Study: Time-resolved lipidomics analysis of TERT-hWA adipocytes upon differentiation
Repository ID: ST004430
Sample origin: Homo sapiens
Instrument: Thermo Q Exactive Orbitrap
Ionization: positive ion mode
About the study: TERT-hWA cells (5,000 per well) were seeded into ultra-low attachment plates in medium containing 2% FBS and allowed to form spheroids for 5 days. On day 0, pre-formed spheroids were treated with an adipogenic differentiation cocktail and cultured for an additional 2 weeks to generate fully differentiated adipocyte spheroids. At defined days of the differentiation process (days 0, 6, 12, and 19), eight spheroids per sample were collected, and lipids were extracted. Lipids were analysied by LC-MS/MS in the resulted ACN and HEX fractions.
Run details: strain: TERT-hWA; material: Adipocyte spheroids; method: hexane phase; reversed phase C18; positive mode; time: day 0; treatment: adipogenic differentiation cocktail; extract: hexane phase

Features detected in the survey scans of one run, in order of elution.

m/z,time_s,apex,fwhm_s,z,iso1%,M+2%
307.1894,1659,5.6e4,13,-,-,-
307.3043,1659,5.0e4,35,-,-,-
323.1824,1659,4.7e4,13,-,-,-
366.2644,1662,1.4e5,589,-,-,-
644.4955,1662,1.1e5,845,-,-,-
298.2461,1662,8.7e4,446,-,-,-
301.1637,1662,8.2e4,61,-,-,-
264.9102,1662,7.0e4,239,-,-,-
272.2225,1662,6.7e4,205,-,-,-
284.2223,1662,5.9e4,40,-,-,-
286.1653,1662,5.6e4,120,-,-,-
472.4367,1662,5.5e4,24,-,-,-
355.2820,1662,5.4e4,16,-,-,-
330.1914,1662,4.9e4,24,-,-,-
334.2953,1662,4.8e4,50,-,-,-
334.8374,1664,6.7e4,180,-,-,-
288.1808,1667,1.2e5,728,-,-,-
306.2641,1667,4.8e4,16,-,-,-
404.2650,1667,4.7e4,11,-,-,-
320.8717,1670,9.5e4,231,-,-,-
460.3065,1670,6.2e4,199,-,-,-
341.2676,1670,5.5e4,61,-,-,-
408.3325,1670,4.7e4,13,-,-,-
315.2534,1672,2.0e5,712,-,-,-
380.2800,1672,1.5e5,586,-,-,-
265.1802,1672,1.1e5,747,-,-,-
283.1755,1672,7.8e4,82,-,-,-
359.8593,1672,7.6e4,294,-,-,-
391.2583,1672,7.5e4,441,-,-,-
319.2846,1672,7.0e4,430,-,-,-
381.3412,1672,6.7e4,236,-,-,-
326.2545,1672,5.9e4,141,-,-,-
371.1015,1672,5.9e4,58,-,-,-
405.3007,1672,5.7e4,34,-,-,-
378.3216,1672,5.2e4,34,-,-,-
385.2213,1672,4.5e4,19,-,-,-
672.5263,1675,5.9e4,103,-,-,-
297.2059,1675,5.8e4,27,-,-,-
751.5627,1675,5.5e4,45,-,-,-
279.2322,1678,1.6e5,723,-,-,-
270.2795,1678,1.2e5,952,-,-,-
330.1702,1678,8.4e4,690,-,-,-
456.8476,1678,7.2e4,281,-,-,-
336.2385,1678,5.9e4,29,-,-,-
291.1568,1678,5.6e4,27,-,-,-
263.1639,1678,4.7e4,42,-,-,-
274.1651,1680,1.4e5,773,-,-,-
256.2638,1680,1.3e5,733,-,-,-
321.2059,1680,7.9e4,584,-,-,-
594.6026,1680,7.7e4,289,-,-,-
286.2017,1680,7.6e4,528,-,-,-
428.1293,1680,5.7e4,13,-,-,-
350.2179,1680,5.7e4,34,-,-,-
268.1993,1680,5.5e4,56,-,-,-
353.1941,1680,5.1e4,61,-,-,-
276.2619,1680,5.0e4,29,-,-,-
253.1802,1683,1.6e5,794,-,-,-
498.4007,1683,6.6e4,154,-,-,-
322.2957,1683,5.8e4,109,-,-,-
628.1939,1683,5.5e4,32,-,-,-
364.2570,1683,5.3e4,29,-,-,-
688.5215,1683,5.2e4,13,-,-,-
562.3666,1686,1.9e5,824,-,-,-
332.9995,1686,1.1e5,656,-,-,-
283.1904,1686,8.1e4,696,-,-,-
420.2602,1686,8.1e4,589,-,-,-
386.9191,1686,6.7e4,132,-,-,-
387.1362,1686,6.5e4,138,-,-,-
277.2162,1686,5.8e4,19,-,-,-
416.3743,1686,5.8e4,85,-,-,-
399.2500,1686,5.5e4,27,-,-,-
688.2009,1686,5.0e4,29,-,-,-
495.8345,1688,6.0e4,16,-,-,-
538.8006,1688,5.0e4,32,-,-,-
322.8687,1691,8.3e4,135,-,-,-
288.2173,1691,7.0e4,435,-,-,-
325.2926,1691,6.7e4,207,-,-,-
659.5140,1691,4.9e4,24,-,-,-
456.2305,1694,6.6e4,172,-,-,-
750.5597,1696,1.0e5,816,-,-,-
321.2408,1696,8.0e4,624,-,-,-
316.2122,1696,6.9e4,364,-,-,-
301.9885,1696,6.2e4,207,-,-,-
272.2588,1696,4.9e4,34,-,-,-
251.0005,1699,2.2e5,637,-,-,-
300.2022,1699,1.6e5,872,-,-,-
338.2692,1699,1.4e5,472,-,-,-
646.4602,1699,8.6e4,515,-,-,-
520.4375,1699,7.6e4,435,-,-,-
349.2374,1699,7.3e4,422,-,-,-
405.3003,1699,6.0e4,21,-,-,-
601.4720,1699,6.0e4,58,-,-,-
290.9526,1699,5.9e4,93,-,-,-
256.1624,1699,5.4e4,29,-,-,-
555.1777,1699,5.3e4,27,-,-,-
641.8378,1699,5.3e4,11,-,-,-
360.2377,1699,5.3e4,21,-,-,-
281.1000,1699,4.9e4,45,-,-,-
374.2177,1699,4.9e4,21,-,-,-
320.2436,1701,8.5e4,568,-,-,-
